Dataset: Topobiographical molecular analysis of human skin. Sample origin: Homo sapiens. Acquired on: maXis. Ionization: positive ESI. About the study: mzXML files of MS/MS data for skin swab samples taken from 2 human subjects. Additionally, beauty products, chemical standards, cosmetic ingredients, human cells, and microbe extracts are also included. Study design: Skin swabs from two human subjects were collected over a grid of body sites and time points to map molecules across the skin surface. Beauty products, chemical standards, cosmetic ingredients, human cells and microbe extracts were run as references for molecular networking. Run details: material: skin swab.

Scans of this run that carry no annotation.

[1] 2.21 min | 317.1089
pic 105.0317 / 293
pic 123.0410 / 115
pic 139.0375 / 77
pic 149.0576 / 999
pic 150.0608 / 225
pic 161.0552 / 82
pic 167.0676 / 102
pic 171.0972 / 87
pic 177.0894 / 255
pic 181.0476 / 77
pic 185.0790 / 133
pic 194.0562 / 145
pic 195.0583 / 88
pic 197.0782 / 235
pic 198.0776 / 68
pic 209.0788 / 348
pic 210.0797 / 67
pic 219.0983 / 77
pic 227.0896 / 93
pic 251.0883 / 117
pic 263.0888 / 176
pic 281.1024 / 138

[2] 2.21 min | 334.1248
pic 99.0440 / 49
pic 105.0312 / 117
pic 118.0707 / 57
pic 119.0687 / 46
pic 122.0344 / 78
pic 123.0410 / 80
pic 128.0417 / 44
pic 137.0579 / 151
pic 143.0704 / 80
pic 146.0560 / 111
pic 149.0572 / 999
pic 150.0617 / 184
pic 167.0677 / 177
pic 185.0776 / 49
pic 187.0867 / 49
pic 188.0699 / 569
pic 189.0734 / 58
pic 190.0763 / 47
pic 197.0704 / 47
pic 205.0907 / 69
pic 303.1203 / 47
pic 306.7956 / 49

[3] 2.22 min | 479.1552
pic 115.0374 / 145
pic 133.0452 / 306
pic 167.0690 / 377
pic 178.0603 / 167
pic 181.0877 / 170
pic 182.0532 / 223
pic 185.0772 / 486
pic 194.0531 / 167
pic 197.0778 / 350
pic 206.0535 / 201
pic 209.0780 / 987
pic 221.0778 / 254
pic 227.0887 / 999
pic 236.0668 / 136
pic 251.0919 / 396
pic 252.0956 / 229
pic 263.0871 / 241
pic 281.0981 / 708
pic 282.1045 / 158
pic 299.1099 / 254
pic 311.1078 / 204
pic 317.1158 / 139

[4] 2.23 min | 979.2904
pic 110.0688 / 35
pic 154.0655 / 39
pic 184.0750 / 51
pic 185.0783 / 101
pic 194.0575 / 35
pic 219.0863 / 35
pic 251.0843 / 35
pic 253.0602 / 38
pic 267.0505 / 45
pic 281.0995 / 39
pic 298.0348 / 38
pic 317.1253 / 97
pic 427.0343 / 36
pic 496.2037 / 59
pic 498.1479 / 94
pic 501.1547 / 999
pic 502.1588 / 218
pic 503.1682 / 86
pic 737.2294 / 76
pic 745.2336 / 39
pic 821.0057 / 38
pic 862.0321 / 39

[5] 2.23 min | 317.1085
pic 105.0322 / 390
pic 149.0578 / 999
pic 150.0601 / 186
pic 167.0694 / 113
pic 177.0889 / 317
pic 179.0291 / 116
pic 182.0546 / 92
pic 185.0777 / 149
pic 192.0770 / 85
pic 194.0550 / 354
pic 195.0639 / 112
pic 197.0794 / 370
pic 208.0724 / 91
pic 209.0775 / 583
pic 219.0975 / 116
pic 223.0533 / 91
pic 223.0945 / 88
pic 227.0887 / 202
pic 235.0920 / 100
pic 251.0864 / 129
pic 263.0877 / 273
pic 281.0983 / 264

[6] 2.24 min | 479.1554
pic 115.0357 / 261
pic 133.0490 / 162
pic 137.0598 / 152
pic 153.0529 / 194
pic 154.0609 / 140
pic 167.0685 / 290
pic 178.0605 / 203
pic 179.0304 / 181
pic 182.0551 / 150
pic 184.0703 / 128
pic 185.0782 / 590
pic 194.0551 / 324
pic 197.0782 / 244
pic 209.0784 / 779
pic 210.0833 / 240
pic 227.0886 / 999
pic 251.0878 / 346
pic 263.0896 / 208
pic 281.0990 / 675
pic 299.1083 / 256
pic 311.1070 / 394
pic 317.1191 / 167

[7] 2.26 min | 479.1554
pic 125.0572 / 166
pic 133.0473 / 284
pic 153.0555 / 158
pic 167.0666 / 184
pic 178.0594 / 313
pic 182.0561 / 258
pic 185.0787 / 867
pic 186.0846 / 155
pic 189.0511 / 129
pic 194.0574 / 373
pic 197.0780 / 224
pic 209.0787 / 861
pic 219.0579 / 152
pic 227.0887 / 999
pic 228.0954 / 230
pic 251.0886 / 359
pic 263.0873 / 192
pic 281.1003 / 876
pic 282.1029 / 218
pic 299.1093 / 293
pic 311.1102 / 370
pic 312.1132 / 144

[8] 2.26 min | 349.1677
pic 109.0720 / 90
pic 110.0358 / 207
pic 125.0582 / 282
pic 139.0372 / 124
pic 142.9372 / 83
pic 153.0555 / 227
pic 154.0645 / 155
pic 170.0527 / 90
pic 185.0787 / 999
pic 186.0521 / 90
pic 186.0845 / 200
pic 211.0711 / 238
pic 225.0967 / 169
pic 232.0622 / 96
pic 249.0878 / 114
pic 251.1054 / 114
pic 253.0873 / 96
pic 275.0983 / 127
pic 278.0720 / 93
pic 287.1561 / 86
pic 304.0854 / 93
pic 311.1222 / 107

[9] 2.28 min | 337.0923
pic 88.9249 / 812
pic 140.0779 / 781
pic 156.1354 / 718
pic 182.0790 / 625
pic 205.0549 / 749
pic 211.1262 / 625
pic 213.0894 / 781
pic 231.1182 / 937
pic 244.1019 / 781
pic 248.0659 / 593
pic 257.0419 / 687
pic 279.0974 / 999
pic 285.0644 / 656
pic 301.1526 / 593
pic 315.0514 / 593
pic 329.1303 / 656
pic 331.1532 / 718
pic 335.1784 / 656

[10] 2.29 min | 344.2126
pic 105.0315 / 267
pic 133.0841 / 224
pic 134.0872 / 30
pic 163.0733 / 999
pic 164.0777 / 125
pic 165.0813 / 28
pic 177.1104 / 100
pic 195.1232 / 29
pic 221.1358 / 44
pic 239.1468 / 31
pic 283.1706 / 46
pic 327.1987 / 547
pic 328.2023 / 94

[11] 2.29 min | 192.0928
pic 105.0307 / 500
pic 105.0702 / 310
pic 106.0627 / 379
pic 107.0507 / 465
pic 107.0692 / 913
pic 108.0781 / 999
pic 115.0549 / 327
pic 121.0664 / 431
pic 127.0762 / 448
pic 134.0560 / 362
pic 144.0398 / 620
pic 146.0319 / 362
pic 147.9869 / 345
pic 149.9670 / 706
pic 150.0926 / 258
pic 152.9668 / 327
pic 159.0455 / 396
pic 167.9788 / 293
pic 168.0478 / 379
pic 190.0680 / 379

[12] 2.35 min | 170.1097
pic 95.0836 / 47
pic 99.0400 / 66
pic 107.0939 / 53
pic 109.0640 / 44
pic 110.0951 / 55
pic 111.1150 / 55
pic 112.0746 / 82
pic 112.1169 / 44
pic 125.1205 / 47
pic 127.0978 / 47
pic 128.0192 / 51
pic 128.1038 / 123
pic 131.9724 / 45
pic 141.0538 / 55
pic 148.0232 / 45
pic 150.0376 / 45
pic 150.0595 / 47
pic 152.1055 / 999
pic 153.0865 / 63
pic 153.1075 / 178
pic 159.0681 / 89
pic 160.0550 / 45

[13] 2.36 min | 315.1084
pic 105.0316 / 254
pic 105.0667 / 40
pic 106.0375 / 33
pic 108.0176 / 36
pic 109.0636 / 28
pic 121.0817 / 32
pic 123.0432 / 62
pic 149.0574 / 999
pic 150.0622 / 111
pic 151.0330 / 31
pic 151.0646 / 29
pic 159.9368 / 29
pic 171.0325 / 29
pic 176.0532 / 33
pic 177.0880 / 245
pic 178.0887 / 68
pic 199.0945 / 28
pic 203.0498 / 29
pic 237.0312 / 31
pic 271.0584 / 37
pic 293.1570 / 29
pic 313.1613 / 129

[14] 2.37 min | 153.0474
pic 93.0306 / 301
pic 95.0468 / 131
pic 95.0869 / 107
pic 99.0440 / 87
pic 105.0321 / 87
pic 107.0862 / 95
pic 109.0221 / 87
pic 110.0354 / 167
pic 111.0765 / 99
pic 122.0286 / 95
pic 123.0769 / 170
pic 125.0581 / 999
pic 125.0938 / 107
pic 126.0921 / 99
pic 131.0320 / 103
pic 134.0498 / 99
pic 135.0399 / 151
pic 137.0591 / 95
pic 140.0366 / 99
pic 141.0443 / 99
pic 142.0378 / 91
pic 151.0647 / 91

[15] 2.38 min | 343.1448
pic 105.0076 / 29
pic 105.0308 / 307
pic 106.0352 / 40
pic 151.0744 / 24
pic 163.0724 / 999
pic 164.0757 / 141
pic 165.0765 / 29
pic 169.0803 / 22
pic 171.0794 / 27
pic 181.0368 / 27
pic 183.0810 / 21
pic 194.0438 / 23
pic 235.0916 / 28
pic 256.1024 / 25
pic 262.1639 / 25
pic 269.0785 / 28
pic 299.1135 / 22
pic 305.1055 / 26
pic 311.1499 / 23
pic 317.0660 / 23
pic 334.1520 / 28
pic 341.1439 / 22

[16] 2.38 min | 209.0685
pic 91.0473 / 294
pic 105.0308 / 411
pic 108.0569 / 329
pic 110.1230 / 270
pic 114.9931 / 282
pic 123.0774 / 682
pic 124.0764 / 270
pic 124.1217 / 270
pic 133.1008 / 353
pic 135.0783 / 306
pic 137.0542 / 294
pic 147.0089 / 270
pic 147.1154 / 329
pic 149.0582 / 999
pic 149.0935 / 494
pic 151.0759 / 282
pic 161.1250 / 270
pic 167.1418 / 282
pic 175.1022 / 270
pic 195.9316 / 270
pic 207.0967 / 400
pic 207.1366 / 329

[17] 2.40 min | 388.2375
pic 95.0827 / 58
pic 107.0836 / 50
pic 113.0578 / 90
pic 119.0815 / 52
pic 123.0781 / 68
pic 133.0840 / 388
pic 134.0894 / 59
pic 149.0924 / 168
pic 165.1230 / 51
pic 177.1105 / 364
pic 178.1107 / 69
pic 189.1242 / 86
pic 207.1363 / 716
pic 208.1409 / 77
pic 221.1338 / 60
pic 225.1465 / 49
pic 251.0444 / 57
pic 283.1722 / 50
pic 327.2023 / 109
pic 371.2249 / 999
pic 372.2278 / 222
pic 386.2393 / 51

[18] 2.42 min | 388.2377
pic 133.0842 / 371
pic 134.0884 / 20
pic 149.0204 / 23
pic 175.0908 / 22
pic 177.1104 / 278
pic 207.1380 / 23
pic 209.1504 / 28
pic 221.1364 / 83
pic 239.1433 / 47
pic 265.1615 / 54
pic 283.1720 / 89
pic 309.1822 / 36
pic 327.1989 / 53
pic 353.2124 / 23
pic 371.2252 / 999
pic 372.2274 / 194
pic 373.2294 / 51
pic 374.2280 / 21

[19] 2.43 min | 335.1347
pic 102.0522 / 306
pic 105.0321 / 339
pic 106.0372 / 355
pic 110.1042 / 322
pic 115.1061 / 403
pic 121.0795 / 355
pic 149.0574 / 999
pic 150.0609 / 838
pic 172.1133 / 355
pic 174.0829 / 387
pic 192.9155 / 306
pic 193.1337 / 322
pic 197.0519 / 387
pic 198.0327 / 306
pic 241.1413 / 371
pic 251.0495 / 371
pic 257.0768 / 339
pic 259.0890 / 371
pic 297.0367 / 387
pic 317.0589 / 387
pic 317.1262 / 500
pic 333.1467 / 919

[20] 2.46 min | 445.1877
pic 105.0676 / 31
pic 119.0838 / 50
pic 121.0638 / 27
pic 131.0847 / 22
pic 133.0628 / 20
pic 145.0992 / 44
pic 147.0792 / 31
pic 159.0779 / 43
pic 175.0732 / 24
pic 185.0950 / 20
pic 187.1085 / 27
pic 193.0840 / 32
pic 199.1081 / 42
pic 211.1104 / 24
pic 217.1218 / 35
pic 229.1197 / 44
pic 235.1317 / 21
pic 247.1303 / 151
pic 248.1348 / 49
pic 265.1415 / 999
pic 266.1450 / 139

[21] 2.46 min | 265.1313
pic 91.0503 / 275
pic 102.0904 / 198
pic 105.0703 / 221
pic 111.0436 / 206
pic 115.0551 / 328
pic 128.0589 / 320
pic 129.0682 / 305
pic 137.0426 / 229
pic 159.0798 / 313
pic 175.0716 / 297
pic 187.1097 / 404
pic 189.0900 / 511
pic 192.0632 / 214
pic 193.0836 / 999
pic 197.0648 / 206
pic 209.1141 / 305
pic 227.0735 / 343
pic 228.0817 / 214
pic 229.1195 / 351
pic 242.0793 / 343
pic 248.0878 / 206
pic 260.0988 / 221

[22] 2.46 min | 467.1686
pic 119.0622 / 628
pic 122.0773 / 628
pic 125.0849 / 714
pic 133.0595 / 685
pic 136.0738 / 628
pic 183.0621 / 657
pic 193.9912 / 657
pic 197.0966 / 742
pic 200.1114 / 657
pic 243.0717 / 599
pic 249.1254 / 628
pic 251.0527 / 628
pic 265.1426 / 657
pic 267.1434 / 599
pic 305.0916 / 628
pic 328.1355 / 799
pic 338.1873 / 628
pic 348.1161 / 657
pic 403.1742 / 999
pic 449.1836 / 657
pic 463.2349 / 657
pic 464.6780 / 657

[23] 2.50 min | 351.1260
pic 106.0349 / 489
pic 113.0993 / 555
pic 115.0422 / 600
pic 121.0583 / 511
pic 143.0846 / 489
pic 148.0353 / 511
pic 149.0554 / 622
pic 151.0940 / 888
pic 165.0842 / 822
pic 171.0950 / 533
pic 178.9989 / 489
pic 211.1233 / 555
pic 233.0719 / 511
pic 261.1766 / 466
pic 265.1177 / 489
pic 271.0421 / 533
pic 279.1904 / 622
pic 287.0517 / 489
pic 287.1393 / 999
pic 333.1135 / 577
pic 345.1254 / 577
pic 349.2006 / 555

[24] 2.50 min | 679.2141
pic 167.0725 / 22
pic 188.0234 / 22
pic 225.0382 / 22
pic 238.0824 / 22
pic 243.1989 / 24
pic 274.2955 / 22
pic 277.1445 / 24
pic 337.1035 / 354
pic 338.1057 / 125
pic 339.1122 / 48
pic 348.1459 / 22
pic 349.1222 / 25
pic 351.1448 / 32
pic 365.1330 / 999
pic 366.1361 / 208
pic 367.1400 / 68
pic 381.2801 / 24
pic 384.1583 / 22
pic 393.1376 / 27
pic 418.1411 / 45
pic 453.1025 / 22
pic 456.1307 / 22

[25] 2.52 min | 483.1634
pic 105.0300 / 443
pic 114.0994 / 329
pic 148.0618 / 417
pic 155.0318 / 329
pic 222.1159 / 316
pic 251.0810 / 304
pic 259.0826 / 329
pic 267.1563 / 417
pic 285.2749 / 316
pic 301.0420 / 291
pic 313.0745 / 329
pic 334.0802 / 632
pic 337.0986 / 999
pic 362.1201 / 304
pic 399.1283 / 329
pic 407.1358 / 379
pic 421.0690 / 304
pic 430.1375 / 304
pic 463.0079 / 341
pic 472.0008 / 329
pic 475.9353 / 316
pic 476.2389 / 392

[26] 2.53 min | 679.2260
pic 181.0502 / 29
pic 248.0407 / 27
pic 256.1150 / 22
pic 337.1023 / 411
pic 338.1061 / 154
pic 339.1029 / 22
pic 348.1160 / 22
pic 365.1329 / 999
pic 366.1362 / 182
pic 367.1379 / 68
pic 381.2294 / 22
pic 514.1475 / 24

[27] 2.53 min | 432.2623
pic 133.0840 / 278
pic 177.1099 / 142
pic 178.1138 / 31
pic 221.1360 / 79
pic 265.1586 / 41
pic 283.1725 / 21
pic 309.1877 / 32
pic 327.1982 / 51
pic 371.2249 / 68
pic 415.2514 / 999
pic 416.2556 / 212

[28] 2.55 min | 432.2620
pic 105.0300 / 33
pic 133.0844 / 323
pic 134.0882 / 36
pic 163.0738 / 31
pic 177.1105 / 320
pic 219.1245 / 30
pic 221.1354 / 214
pic 271.0944 / 27
pic 283.1689 / 27
pic 309.1863 / 46
pic 327.2012 / 55
pic 345.2768 / 27
pic 361.0200 / 27
pic 371.2227 / 79
pic 393.9539 / 27
pic 397.2442 / 31
pic 415.2520 / 999
pic 415.4215 / 28
pic 416.2532 / 210
pic 417.2598 / 58
pic 429.2037 / 49
pic 430.2114 / 37

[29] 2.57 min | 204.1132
pic 107.0589 / 49
pic 127.0000 / 60
pic 132.1013 / 99
pic 139.1101 / 73
pic 143.1031 / 140
pic 144.1085 / 114
pic 145.0964 / 65
pic 158.1148 / 999
pic 159.1197 / 73
pic 164.9361 / 49
pic 178.1328 / 62
pic 180.0884 / 62
pic 192.0356 / 57
pic 193.0785 / 88
pic 202.1798 / 88

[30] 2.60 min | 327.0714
pic 109.0657 / 212
pic 129.0312 / 203
pic 129.0922 / 195
pic 143.0894 / 212
pic 147.0401 / 491
pic 163.0354 / 415
pic 175.0372 / 999
pic 176.0424 / 203
pic 179.1026 / 212
pic 184.1073 / 195
pic 187.0332 / 279
pic 193.1172 / 212
pic 193.1365 / 212
pic 205.0442 / 415
pic 216.2002 / 203
pic 223.0720 / 203
pic 229.0840 / 195
pic 285.2759 / 677
pic 286.2725 / 203
pic 295.0562 / 212
pic 310.0812 / 246
pic 325.1568 / 610

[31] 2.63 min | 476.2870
pic 131.0674 / 40
pic 133.0846 / 200
pic 134.0873 / 31
pic 177.1096 / 152
pic 178.1123 / 25
pic 221.1344 / 86
pic 222.1358 / 34
pic 265.1606 / 41
pic 286.8528 / 24
pic 309.1826 / 37
pic 310.1932 / 23
pic 327.1984 / 37
pic 353.2124 / 31
pic 357.0981 / 22
pic 371.2302 / 73
pic 372.2240 / 24
pic 397.2424 / 25
pic 417.2672 / 26
pic 441.2693 / 37
pic 459.2776 / 999
pic 460.2820 / 222
pic 461.2869 / 46

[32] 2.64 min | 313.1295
pic 105.0309 / 405
pic 130.0630 / 51
pic 149.0583 / 999
pic 150.0629 / 117
pic 151.0396 / 43
pic 165.0867 / 47
pic 177.0891 / 162
pic 194.0714 / 53
pic 213.1038 / 43
pic 216.1065 / 51
pic 227.0048 / 43
pic 236.0863 / 43
pic 259.1209 / 43
pic 263.1659 / 47
pic 270.1197 / 70
pic 277.1101 / 43
pic 277.1708 / 58
pic 279.1459 / 43
pic 284.1038 / 53
pic 295.1256 / 62
pic 295.1516 / 57
pic 311.1397 / 85

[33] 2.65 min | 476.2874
pic 133.0844 / 250
pic 177.1097 / 213
pic 178.1149 / 27
pic 221.1356 / 100
pic 265.1614 / 42
pic 309.1876 / 43
pic 371.2220 / 30
pic 415.2510 / 45
pic 459.2780 / 999
pic 460.2800 / 205
pic 461.2809 / 32

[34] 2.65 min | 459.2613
pic 131.0693 / 116
pic 133.0842 / 999
pic 134.0905 / 190
pic 136.0720 / 77
pic 175.0153 / 52
pic 175.0934 / 70
pic 177.1097 / 869
pic 178.1132 / 68
pic 198.0998 / 50
pic 221.1358 / 327
pic 239.1428 / 54
pic 265.1601 / 118
pic 267.1597 / 50
pic 283.1745 / 118
pic 288.2991 / 70
pic 309.1868 / 118
pic 327.1964 / 114
pic 342.1104 / 52
pic 360.1515 / 54
pic 415.2492 / 145
pic 415.3362 / 52
pic 425.3552 / 52

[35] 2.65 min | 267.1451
pic 115.0512 / 83
pic 116.0577 / 41
pic 128.0602 / 58
pic 129.0680 / 105
pic 131.0465 / 55
pic 139.0538 / 45
pic 141.0700 / 82
pic 144.0532 / 89
pic 173.0594 / 66
pic 187.0734 / 78
pic 188.0760 / 51
pic 189.0889 / 39
pic 190.0632 / 36
pic 206.0875 / 37
pic 207.0944 / 92
pic 219.0969 / 43
pic 221.1179 / 68
pic 231.1288 / 39
pic 249.1100 / 999
pic 250.1117 / 137
pic 265.1031 / 49
pic 265.1400 / 98

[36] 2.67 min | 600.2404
pic 128.0609 / 36
pic 129.0658 / 26
pic 130.0691 / 28
pic 159.0806 / 58
pic 161.0929 / 44
pic 171.0756 / 24
pic 187.0732 / 67
pic 189.0889 / 63
pic 191.0659 / 25
pic 203.0696 / 27
pic 204.0759 / 76
pic 216.0737 / 44
pic 217.0771 / 25
pic 219.0982 / 32
pic 221.1171 / 48
pic 231.0984 / 68
pic 249.1098 / 999
pic 250.1136 / 250
pic 251.1246 / 53
pic 267.1198 / 469
pic 268.1216 / 52
pic 365.1341 / 24

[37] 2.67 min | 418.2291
pic 99.0244 / 94
pic 103.0209 / 140
pic 145.0663 / 461
pic 147.0455 / 608
pic 148.0468 / 239
pic 189.0904 / 270
pic 191.0705 / 203
pic 192.0734 / 104
pic 233.1141 / 80
pic 235.0974 / 203
pic 249.1112 / 418
pic 266.0149 / 77
pic 277.1438 / 133
pic 321.1676 / 101
pic 322.1734 / 97
pic 323.1476 / 106
pic 348.1047 / 68
pic 365.1957 / 999
pic 366.2024 / 287
pic 367.2010 / 70
pic 387.1363 / 121
pic 401.2133 / 97

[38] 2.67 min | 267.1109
pic 115.0528 / 124
pic 116.0589 / 38
pic 128.0604 / 72
pic 129.0675 / 78
pic 131.0462 / 25
pic 131.0845 / 28
pic 141.0672 / 33
pic 142.0748 / 32
pic 144.0554 / 40
pic 159.0798 / 43
pic 161.0569 / 25
pic 170.0702 / 26
pic 187.0735 / 67
pic 189.0870 / 25
pic 207.0971 / 38
pic 219.1010 / 37
pic 221.1130 / 31
pic 231.0991 / 29
pic 249.1100 / 999
pic 250.1125 / 224
pic 251.1162 / 31
pic 265.1372 / 25

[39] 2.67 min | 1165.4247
pic 129.0718 / 27
pic 201.0930 / 27
pic 208.0922 / 27
pic 217.0837 / 27
pic 219.0988 / 101
pic 233.1136 / 35
pic 237.1106 / 32
pic 249.1101 / 999
pic 250.1129 / 189
pic 251.1208 / 43
pic 267.1194 / 616
pic 268.1244 / 71
pic 269.1239 / 29
pic 329.1032 / 27
pic 421.1837 / 84
pic 422.1868 / 52
pic 429.1772 / 29
pic 583.2393 / 26
pic 606.2433 / 27
pic 621.1797 / 32
pic 676.1859 / 27
pic 843.4127 / 26

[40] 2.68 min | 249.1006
pic 115.0527 / 523
pic 116.0583 / 274
pic 117.0317 / 285
pic 123.0740 / 345
pic 128.0613 / 357
pic 129.0669 / 606
pic 131.0467 / 487
pic 139.1101 / 297
pic 141.0697 / 606
pic 157.0655 / 274
pic 161.0549 / 262
pic 173.0927 / 274
pic 187.0744 / 999
pic 201.0878 / 297
pic 204.0778 / 464
pic 205.1402 / 262
pic 216.0744 / 369
pic 217.0838 / 285
pic 219.0656 / 285
pic 219.0989 / 464
pic 221.1155 / 583
pic 231.1013 / 452

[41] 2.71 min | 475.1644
pic 91.0541 / 137
pic 96.9891 / 216
pic 119.0470 / 137
pic 123.0084 / 168
pic 129.0213 / 200
pic 139.0033 / 168
pic 141.0214 / 415
pic 147.0307 / 600
pic 147.0837 / 147
pic 159.0316 / 189
pic 165.0418 / 195
pic 166.9990 / 384
pic 185.0089 / 789
pic 203.0186 / 379
pic 213.0762 / 137
pic 221.0255 / 210
pic 225.1276 / 137
pic 256.0971 / 137
pic 257.0698 / 326
pic 275.0787 / 999
pic 333.1206 / 137
pic 403.1422 / 174

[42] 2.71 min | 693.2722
pic 96.9949 / 31
pic 129.0189 / 38
pic 147.0303 / 60
pic 166.9986 / 45
pic 181.1064 / 26
pic 183.0729 / 22
pic 185.0097 / 75
pic 191.1385 / 23
pic 203.0203 / 85
pic 213.0761 / 34
pic 221.0354 / 46
pic 231.0879 / 65
pic 257.0685 / 190
pic 257.2331 / 22
pic 258.0714 / 40
pic 275.0780 / 348
pic 275.1687 / 26
pic 293.0896 / 41
pic 315.1536 / 33
pic 475.1831 / 999
pic 476.1864 / 243
pic 477.1891 / 53

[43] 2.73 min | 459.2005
pic 105.0341 / 78
pic 109.0221 / 68
pic 115.0847 / 68
pic 121.0663 / 65
pic 130.8283 / 65
pic 133.0824 / 81
pic 133.1351 / 78
pic 145.0173 / 72
pic 157.9941 / 65
pic 163.0723 / 65
pic 165.0764 / 68
pic 187.0621 / 72
pic 221.0720 / 127
pic 225.1216 / 75
pic 241.1013 / 999
pic 242.1053 / 143
pic 279.1105 / 75
pic 283.1507 / 72
pic 288.0392 / 68
pic 299.1175 / 68
pic 338.0920 / 98
pic 365.1264 / 68

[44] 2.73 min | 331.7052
pic 95.0487 / 40
pic 105.0323 / 152
pic 123.0409 / 33
pic 125.0966 / 36
pic 133.0837 / 64
pic 145.0987 / 33
pic 149.0574 / 999
pic 150.0627 / 80
pic 160.1304 / 34
pic 169.1293 / 40
pic 177.1112 / 47
pic 190.0487 / 37
pic 199.0720 / 38
pic 231.0758 / 34
pic 235.0732 / 36
pic 235.1097 / 34
pic 235.1646 / 41
pic 261.1764 / 34
pic 275.1290 / 54
pic 277.1239 / 53
pic 295.1335 / 48
pic 315.1212 / 147

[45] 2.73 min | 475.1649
pic 86.0518 / 709
pic 115.0847 / 741
pic 132.0641 / 805
pic 153.0577 / 741
pic 191.0669 / 645
pic 207.0696 / 838
pic 209.1547 / 709
pic 213.1240 / 773
pic 228.8628 / 805
pic 236.1413 / 645
pic 255.1422 / 645
pic 275.0795 / 999
pic 283.1640 / 709
pic 321.1180 / 709
pic 328.1389 / 709
pic 346.1527 / 773
pic 366.1528 / 805
pic 416.3579 / 676
pic 455.0976 / 805
pic 459.4681 / 773
pic 469.7487 / 676
pic 472.2169 / 741

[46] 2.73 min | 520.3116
pic 133.0840 / 149
pic 177.1098 / 151
pic 178.1128 / 21
pic 221.1354 / 92
pic 265.1614 / 81
pic 283.1737 / 22
pic 309.1859 / 29
pic 353.2142 / 26
pic 371.2250 / 26
pic 397.2397 / 23
pic 415.2496 / 46
pic 459.2790 / 39
pic 503.3045 / 999
pic 504.3067 / 214
pic 505.3098 / 40

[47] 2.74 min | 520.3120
pic 133.0838 / 234
pic 177.1105 / 178
pic 221.1370 / 85
pic 265.1638 / 40
pic 309.1880 / 38
pic 397.2404 / 21
pic 415.2502 / 26
pic 459.2758 / 32
pic 503.3043 / 999
pic 504.3058 / 219
pic 505.3092 / 34

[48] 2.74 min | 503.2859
pic 89.0574 / 55
pic 131.0684 / 63
pic 133.0842 / 999
pic 134.0875 / 135
pic 177.1096 / 802
pic 177.1384 / 52
pic 178.1151 / 205
pic 221.1352 / 375
pic 239.1446 / 114
pic 263.0852 / 61
pic 265.1631 / 227
pic 266.1693 / 126
pic 267.1194 / 50
pic 283.1689 / 66
pic 309.1932 / 105
pic 327.1972 / 120
pic 353.2150 / 126
pic 371.2213 / 87
pic 397.2371 / 103
pic 415.2529 / 225
pic 459.2778 / 163
pic 501.3217 / 52

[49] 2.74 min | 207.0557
pic 89.0368 / 109
pic 104.0233 / 81
pic 118.0410 / 65
pic 119.0474 / 537
pic 121.0268 / 144
pic 121.0597 / 60
pic 133.0228 / 79
pic 139.9367 / 58
pic 146.0343 / 88
pic 147.0410 / 460
pic 148.0457 / 130
pic 149.0211 / 158
pic 151.0743 / 58
pic 153.0898 / 60
pic 156.0782 / 72
pic 157.0413 / 149
pic 164.0792 / 70
pic 175.0369 / 999
pic 176.0421 / 169
pic 179.0657 / 102
pic 192.0392 / 267
pic 193.0432 / 79

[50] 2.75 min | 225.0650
pic 118.0373 / 21
pic 119.0479 / 66
pic 121.0262 / 32
pic 147.0428 / 82
pic 149.0209 / 43
pic 175.0371 / 389
pic 176.0413 / 50
pic 192.0402 / 91
pic 193.0450 / 21
pic 207.0632 / 999
pic 208.0658 / 108

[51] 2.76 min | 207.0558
pic 91.0537 / 61
pic 92.0567 / 27
pic 105.0328 / 66
pic 119.0479 / 289
pic 120.0521 / 41
pic 123.0775 / 46
pic 131.0468 / 37
pic 131.0832 / 53
pic 146.0319 / 42
pic 147.0424 / 497
pic 148.0449 / 59
pic 149.0231 / 70
pic 149.0947 / 88
pic 157.0396 / 63
pic 175.0365 / 999
pic 176.0412 / 144
pic 177.0201 / 40
pic 179.0665 / 41
pic 192.0401 / 157
pic 193.0412 / 45
pic 194.0418 / 69
pic 197.0547 / 31

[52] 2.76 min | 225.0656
pic 119.0466 / 69
pic 121.0254 / 45
pic 147.0422 / 86
pic 148.0457 / 22
pic 149.0213 / 42
pic 157.0369 / 20
pic 175.0370 / 380
pic 176.0399 / 47
pic 192.0404 / 68
pic 193.0451 / 35
pic 207.0633 / 999
pic 208.0658 / 174

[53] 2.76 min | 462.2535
pic 101.0404 / 83
pic 103.0192 / 153
pic 145.0647 / 153
pic 147.0455 / 769
pic 148.0453 / 61
pic 165.0550 / 47
pic 189.0922 / 107
pic 191.0706 / 400
pic 192.0744 / 124
pic 193.0671 / 100
pic 233.1199 / 44
pic 235.0977 / 272
pic 236.1028 / 69
pic 277.1469 / 47
pic 279.1246 / 103
pic 321.1720 / 46
pic 323.1478 / 45
pic 365.1961 / 46
pic 367.1776 / 195
pic 409.2227 / 999
pic 410.2249 / 326
pic 411.2208 / 66

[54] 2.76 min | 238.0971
pic 91.0484 / 65
pic 95.0856 / 68
pic 103.0502 / 239
pic 105.0320 / 65
pic 106.0718 / 70
pic 113.0781 / 73
pic 120.0790 / 999
pic 121.0803 / 68
pic 125.0960 / 124
pic 148.0788 / 70
pic 153.0972 / 79
pic 160.0047 / 73
pic 166.0838 / 214
pic 176.9830 / 68
pic 191.1165 / 73
pic 192.1017 / 506
pic 193.1037 / 107
pic 201.1081 / 163
pic 207.0640 / 87
pic 207.1012 / 73
pic 217.0488 / 68
pic 221.1143 / 73

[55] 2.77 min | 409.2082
pic 99.0245 / 98
pic 103.0194 / 350
pic 104.0178 / 119
pic 119.0129 / 95
pic 120.0809 / 77
pic 141.0868 / 77
pic 145.0651 / 403
pic 147.0446 / 999
pic 148.0469 / 109
pic 177.0929 / 77
pic 189.0893 / 210
pic 190.0920 / 81
pic 191.0709 / 217
pic 233.1223 / 81
pic 253.0855 / 84
pic 266.1578 / 91
pic 277.1478 / 81
pic 280.0647 / 95
pic 347.1104 / 123
pic 363.0932 / 84
pic 399.2198 / 88
pic 407.2070 / 81

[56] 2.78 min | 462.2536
pic 103.0204 / 78
pic 105.0195 / 42
pic 145.0652 / 107
pic 147.0453 / 723
pic 148.0472 / 88
pic 170.0794 / 60
pic 189.0940 / 102
pic 190.0943 / 45
pic 191.0715 / 446
pic 233.1193 / 79
pic 235.0972 / 129
pic 236.0989 / 47
pic 265.1419 / 43
pic 277.1448 / 46
pic 278.1482 / 45
pic 279.1232 / 129
pic 323.1450 / 51
pic 367.1744 / 171
pic 368.1807 / 42
pic 409.2230 / 999
pic 410.2246 / 190
pic 411.2214 / 56

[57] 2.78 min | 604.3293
pic 105.0272 / 75
pic 131.0681 / 83
pic 133.0872 / 81
pic 239.1401 / 147
pic 263.1273 / 83
pic 265.1348 / 135
pic 291.1163 / 92
pic 293.1344 / 81
pic 305.1596 / 104
pic 307.1003 / 95
pic 307.1456 / 86
pic 337.1050 / 193
pic 365.1358 / 271
pic 366.1368 / 98
pic 423.2014 / 78
pic 455.2463 / 81
pic 512.1479 / 78
pic 543.3022 / 118
pic 544.0811 / 89
pic 587.3234 / 999
pic 588.3279 / 273
pic 589.3274 / 144

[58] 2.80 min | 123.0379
pic 100.9405 / 121
pic 104.0685 / 139
pic 105.0324 / 999
pic 106.0342 / 92
pic 121.0643 / 179
pic 121.0992 / 115

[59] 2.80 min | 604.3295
pic 121.0466 / 86
pic 121.0685 / 113
pic 122.0747 / 89
pic 133.0811 / 105
pic 143.0822 / 86
pic 159.0755 / 86
pic 181.0417 / 132
pic 198.1055 / 86
pic 207.0582 / 97
pic 221.1362 / 101
pic 246.0845 / 86
pic 293.1331 / 97
pic 332.0582 / 101
pic 337.0994 / 120
pic 349.1873 / 105
pic 351.1873 / 101
pic 365.1327 / 342
pic 543.2930 / 109
pic 545.3292 / 89
pic 587.3258 / 999
pic 588.3307 / 501
pic 589.3256 / 167

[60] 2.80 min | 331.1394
pic 105.0316 / 258
pic 128.0574 / 44
pic 141.0679 / 43
pic 149.0580 / 999
pic 150.0613 / 59
pic 151.0718 / 78
pic 152.0609 / 40
pic 163.0739 / 40
pic 165.0701 / 51
pic 167.0698 / 48
pic 189.0893 / 69
pic 190.0927 / 41
pic 210.0626 / 37
pic 227.1048 / 55
pic 253.1215 / 49
pic 255.1003 / 70
pic 281.1141 / 51
pic 287.1234 / 112
pic 288.1298 / 62
pic 313.1389 / 45
pic 314.1455 / 65
pic 329.1507 / 66

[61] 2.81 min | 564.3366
pic 133.0843 / 186
pic 177.1098 / 185
pic 221.1357 / 73
pic 265.1620 / 64
pic 309.1882 / 43
pic 337.1050 / 22
pic 353.2144 / 38
pic 397.2397 / 26
pic 441.2674 / 20
pic 459.2777 / 30
pic 503.3010 / 45
pic 547.3304 / 999
pic 548.3334 / 253
pic 549.3360 / 63

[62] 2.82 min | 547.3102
pic 131.0689 / 78
pic 133.0838 / 915
pic 175.0963 / 70
pic 176.0994 / 81
pic 177.1096 / 999
pic 178.1114 / 92
pic 179.1223 / 66
pic 219.1179 / 91
pic 221.1360 / 465
pic 265.1618 / 232
pic 266.1777 / 49
pic 283.1695 / 57
pic 284.1487 / 48
pic 285.1269 / 58
pic 309.1878 / 188
pic 327.2017 / 90
pic 353.2133 / 99
pic 365.1293 / 55
pic 397.2408 / 112
pic 415.2521 / 86
pic 441.2746 / 53
pic 503.2990 / 155

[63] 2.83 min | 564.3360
pic 133.0837 / 199
pic 135.0980 / 23
pic 177.1100 / 124
pic 178.1128 / 33
pic 219.1217 / 26
pic 221.1353 / 87
pic 265.1671 / 43
pic 266.1632 / 29
pic 267.1461 / 23
pic 309.1888 / 70
pic 310.1924 / 24
pic 327.1975 / 48
pic 337.1027 / 61
pic 353.2227 / 92
pic 365.1364 / 56
pic 397.2373 / 26
pic 441.2583 / 28
pic 459.2795 / 37
pic 503.3075 / 47
pic 547.3307 / 999
pic 548.3347 / 337
pic 549.3340 / 57
